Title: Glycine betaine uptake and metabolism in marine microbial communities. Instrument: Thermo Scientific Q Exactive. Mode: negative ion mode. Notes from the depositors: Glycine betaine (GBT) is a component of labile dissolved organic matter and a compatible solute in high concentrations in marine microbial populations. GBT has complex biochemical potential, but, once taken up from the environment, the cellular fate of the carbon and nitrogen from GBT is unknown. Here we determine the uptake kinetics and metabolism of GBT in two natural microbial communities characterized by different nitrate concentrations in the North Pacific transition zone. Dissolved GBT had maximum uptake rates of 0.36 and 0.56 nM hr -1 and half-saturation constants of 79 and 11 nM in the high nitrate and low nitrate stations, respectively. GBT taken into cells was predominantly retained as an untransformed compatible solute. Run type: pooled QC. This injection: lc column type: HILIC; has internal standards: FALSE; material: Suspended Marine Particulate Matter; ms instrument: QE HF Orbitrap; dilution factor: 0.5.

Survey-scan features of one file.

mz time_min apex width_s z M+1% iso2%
227.2014 7.38 1.7e5 6 - - -
130.0401 7.39 2.1e5 7 - - -
138.0187 7.39 1.4e5 16 - - -
114.0185 7.41 1.9e5 45 - - -
60.8695 7.42 6.3e5 16 - - -
171.0668 7.42 2.5e5 11 - - -
163.0617 7.42 1.7e5 15 - - -
254.8820 7.42 1.4e5 15 - - -
60.9474 7.44 4.4e5 43 - - -
114.9351 7.45 6.8e5 5 - - -
61.0268 7.45 3.1e5 50 - - -
109.0396 7.50 6.7e5 4 - - -
560.8761 7.52 1.5e5 23 - - -
96.9763 7.52 1.5e5 51 - - -
188.0924 7.52 8.2e4 7 - - -
114.9351 7.53 5.8e5 4 - - -
165.8937 7.53 1.3e5 20 - - -
74.9926 7.55 1.8e5 56 - - -
60.8695 7.56 6.8e5 12 - - -
61.0032 7.58 7.0e5 6 - - -
60.9799 7.58 6.9e5 5 - - -
114.9351 7.58 6.8e5 10 - - -
61.1147 7.58 6.6e5 7 - - -
80.0105 7.58 1.7e5 38 - - -
90.9702 7.59 1.5e5 40 - - -
193.0500 7.59 1.3e5 11 - - -
60.9572 7.61 2.2e5 6 - - -
61.9978 7.66 2.3e5 15 - - -
117.9276 7.66 1.5e5 34 - - -
258.7330 7.66 1.4e5 9 - - -
172.9573 7.67 1.3e5 8 - - -
123.0553 7.69 1.4e5 14 - - -
145.0510 7.70 1.9e5 6 - - -
216.7804 7.70 1.9e5 5 - - -
120.0556 7.70 1.5e5 9 - - -
121.0509 7.73 6.0e5 5 - - -
283.1302 7.73 3.1e5 17 - - -
136.0507 7.73 2.6e5 10 - - -
194.9053 7.73 1.6e5 28 - - -
87.0188 7.73 1.3e5 9 - - -
81.0445 7.73 1.1e5 14 - - -
213.7837 7.75 3.0e5 8 - - -
214.7828 7.75 1.7e5 6 - - -
129.0911 7.75 1.5e5 29 - - -
346.8720 7.76 4.0e5 15 - - -
348.8697 7.78 3.9e5 13 - - -
114.0186 7.78 1.4e5 10 - - -
134.8640 7.79 3.3e5 5 - - -
89.0232 7.79 1.5e5 38 - - -
137.9395 7.79 1.5e5 12 - - -
117.0182 7.79 1.1e5 10 - - -
123.9010 7.81 4.5e5 23 - - -
72.0079 7.81 1.5e5 15 - - -
257.9391 7.81 1.1e5 7 - - -
96.9763 7.82 1.8e5 12 - - -
115.0390 7.84 9.2e4 44 - - -
72.9919 7.87 9.6e4 7 - - -
171.8307 7.88 7.2e5 26 - - -
132.8992 7.88 2.3e5 39 - - -
227.8393 7.88 1.8e5 37 - - -
125.8988 7.88 1.5e5 22 - - -
100.0393 7.88 7.6e4 8 - - -
121.0509 7.90 5.4e5 6 - - -
135.8938 7.90 5.2e5 56 - - -
145.0510 7.90 4.6e5 6 - - -
133.0510 7.90 4.1e5 5 - - -
148.0508 7.90 3.3e5 7 - - -
134.0350 7.90 2.7e5 6 - - -
184.0853 7.90 2.6e5 16 - - -
118.0400 7.90 2.4e5 6 - - -
68.0130 7.90 2.3e5 6 - - -
130.0401 7.90 2.2e5 11 - - -
150.0664 7.90 2.1e5 16 - - -
137.8909 7.90 1.9e5 11 - - -
171.0668 7.90 1.9e5 6 - - -
105.0447 7.90 1.8e5 9 - - -
99.0188 7.90 1.4e5 7 - - -
311.1692 7.90 8.5e4 6 - - -
87.0188 7.91 8.7e4 6 - - -
120.0556 7.93 2.1e5 7 - - -
213.0727 7.93 1.4e5 5 - - -
165.0186 7.94 2.9e5 48 - - -
61.0367 7.94 1.6e5 32 - - -
161.0449 7.94 7.3e4 4 - - -
122.0844 7.96 2.3e5 11 - - -
60.8695 7.97 5.7e5 13 - - -
168.8355 7.97 5.3e5 29 - - -
92.0494 7.97 1.1e5 37 - - -
173.8281 7.99 1.9e5 27 - - -
61.0269 8.00 2.4e5 36 - - -
96.9589 8.00 2.0e5 17 - - -
74.9607 8.00 1.5e5 40 - - -
164.0345 8.02 3.1e5 35 - - -
61.0041 8.02 2.1e5 11 - - -
153.8677 8.02 1.3e5 12 - - -
193.0501 8.02 1.1e5 19 - - -
174.8603 8.02 1.0e5 32 - - -
172.8295 8.04 4.6e5 20 - - -
187.0970 8.04 1.2e5 15 - - -
177.8594 8.04 8.9e4 10 - - -
208.0612 8.05 2.1e5 20 - - -
210.9313 8.05 1.8e5 23 - - -
61.0050 8.05 1.7e5 7 - - -
60.9786 8.07 2.2e5 16 - - -
267.0739 8.07 1.6e5 9 - - -
169.0975 8.07 1.3e5 32 - - -
188.0923 8.08 2.3e5 21 - - -
158.0614 8.08 1.9e5 17 - - -
213.0728 8.08 1.3e5 10 - - -
72.0079 8.10 1.3e5 14 - - -
128.9982 8.10 1.1e5 17 - - -
130.9563 8.10 1.0e5 14 - - -
152.9949 8.10 8.6e4 18 - - -
176.8252 8.11 1.0e5 12 - - -
174.8281 8.13 2.2e5 26 - - -
130.9952 8.13 1.1e5 9 - - -
208.9343 8.14 4.5e5 23 - - -
155.9103 8.14 4.4e5 24 1 15 -
60.8695 8.16 5.0e5 6 - - -
330.9193 8.16 1.1e5 25 - - -
96.9209 8.17 2.2e5 26 - - -
95.9790 8.17 1.6e5 36 - - -
227.8421 8.17 1.5e5 22 - - -
152.8828 8.17 1.2e5 24 - - -
286.9122 8.17 1.2e5 46 - - -
180.8589 8.19 1.8e5 22 - - -
150.8857 8.19 1.1e5 31 - - -
163.0617 8.19 9.8e4 5 - - -
95.0239 8.19 9.1e4 14 - - -
346.8914 8.21 7.9e4 8 - - -
114.9351 8.22 3.5e5 71 - - -
61.0359 8.22 2.3e5 19 - - -
114.0185 8.22 1.2e5 26 - - -
61.0067 8.22 1.0e5 9 - - -
137.9396 8.22 7.5e4 8 - - -
157.9074 8.24 3.2e5 17 - - -
60.9787 8.24 1.8e5 17 - - -
92.9588 8.24 8.4e4 4 - - -
270.7980 8.24 8.4e4 10 - - -
87.0188 8.24 8.1e4 14 - - -
239.1128 8.24 5.8e4 8 - - -
60.8695 8.25 5.2e5 7 - - -
156.9968 8.25 9.0e4 39 - - -
151.0253 8.27 1.4e5 23 - - -
177.8592 8.27 1.3e5 5 - - -
152.0014 8.27 1.0e5 7 - - -
138.8591 8.27 7.6e4 20 - - -
194.9052 8.27 7.5e4 9 - - -
131.9978 8.27 5.2e4 6 - - -
146.8658 8.28 1.8e5 33 - - -
178.8582 8.28 9.3e4 20 - - -
248.0538 8.30 1.7e5 64 - - -
131.0353 8.32 1.6e5 7 - - -
171.0668 8.32 1.4e5 8 - - -
105.0447 8.32 1.4e5 10 - - -
150.0664 8.32 1.1e5 12 - - -
159.0666 8.32 1.1e5 14 - - -
157.0512 8.32 9.3e4 5 - - -
117.0183 8.32 8.8e4 12 - - -
186.0780 8.32 8.6e4 10 - - -
176.8582 8.32 6.3e4 8 - - -
96.9764 8.33 1.3e5 12 - - -
133.0509 8.33 9.7e4 5 - - -
90.9703 8.33 5.9e4 10 - - -
118.0400 8.35 1.1e5 18 - - -
311.1688 8.35 9.0e4 23 - - -
196.0644 8.36 1.2e5 32 - - -
96.0080 8.36 6.5e4 7 - - -
246.0572 8.38 3.8e5 68 - - -
61.0045 8.38 1.7e5 32 - - -
182.8608 8.38 5.4e4 5 - - -
346.8914 8.40 7.3e4 19 - - -
288.9093 8.40 6.2e4 7 - - -
100.0029 8.41 7.8e4 22 - - -
201.1128 8.44 1.1e5 9 - - -
239.1126 8.44 4.2e4 9 - - -
60.9739 8.46 1.0e5 15 - - -
72.9919 8.46 7.9e4 12 - - -
136.8621 8.47 4.0e5 73 - - -
60.9569 8.47 1.7e5 20 - - -
87.0188 8.47 8.3e4 9 - - -
152.9950 8.47 6.3e4 5 - - -
152.0014 8.49 8.9e4 23 - - -
61.0060 8.49 8.3e4 10 - - -
61.0271 8.52 1.7e5 26 - - -
115.0390 8.52 5.7e4 4 - - -
178.8583 8.54 8.0e4 39 - - -
74.9926 8.54 7.2e4 10 - - -
239.1066 8.57 5.3e4 9 - - -
74.0235 8.58 5.8e4 11 - - -
145.0511 8.60 3.4e5 5 - - -
92.0242 8.60 2.5e5 5 - - -
82.0398 8.60 1.8e5 6 - - -
68.0130 8.60 1.6e5 12 - - -
81.0446 8.60 7.5e4 12 - - -
72.0079 8.60 7.0e4 16 - - -
154.0865 8.60 5.1e4 11 - - -
107.0352 8.62 5.9e5 5 - - -
137.0348 8.62 9.3e4 12 - - -
197.9728 8.62 4.8e4 6 - - -
